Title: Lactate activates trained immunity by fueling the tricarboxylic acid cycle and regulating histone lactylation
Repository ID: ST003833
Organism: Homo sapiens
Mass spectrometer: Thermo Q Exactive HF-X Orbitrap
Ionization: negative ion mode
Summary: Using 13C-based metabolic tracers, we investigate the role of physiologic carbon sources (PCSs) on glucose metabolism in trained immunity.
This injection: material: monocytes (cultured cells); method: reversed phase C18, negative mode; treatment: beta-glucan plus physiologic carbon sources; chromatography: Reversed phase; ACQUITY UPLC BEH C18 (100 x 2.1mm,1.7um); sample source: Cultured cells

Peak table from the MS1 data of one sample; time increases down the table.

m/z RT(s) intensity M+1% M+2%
377.3171 555 1.2e4 - -
389.2305 556 7.4e4 22 -
457.2180 556 2.1e4 - -
153.0033 556 1.6e4 - -
170.9443 556 1.3e4 - -
80.3123 556 1.2e4 - -
384.2215 556 1.1e4 - -
653.5193 556 1.1e4 - -
269.2120 556 1.7e5 17 -
337.1996 556 1.4e4 - -
601.4865 556 1.0e4 - -
396.9329 557 1.4e4 - -
192.9706 557 1.3e4 - -
353.2003 557 1.3e5 19 4
481.2014 557 1.4e4 - -
167.9750 557 1.3e4 - -
165.9791 558 1.2e5 - -
421.2795 558 6.7e4 - -
377.2592 558 6.0e4 - -
391.2521 558 5.4e4 - -
317.2121 558 3.6e4 23 -
260.9578 558 3.4e4 - -
393.2674 558 2.9e4 - -
345.2829 558 2.5e4 - -
617.2747 558 2.2e4 33 -
529.3306 558 1.7e4 - -
420.2831 558 1.7e4 - -
384.9348 558 1.7e4 - -
422.3022 558 1.4e4 - -
301.2171 558 1.2e4 - -
333.2433 558 1.1e4 - -
174.0021 558 1.1e4 - -
220.9654 558 6.3e4 - -
356.9402 558 2.9e4 - -
387.2148 558 1.8e4 - -
300.9504 558 1.4e4 - -
130.9442 559 1.9e5 - -
255.1963 559 1.1e4 - -
232.9630 559 9.8e3 - -
102.9568 559 9.3e4 - -
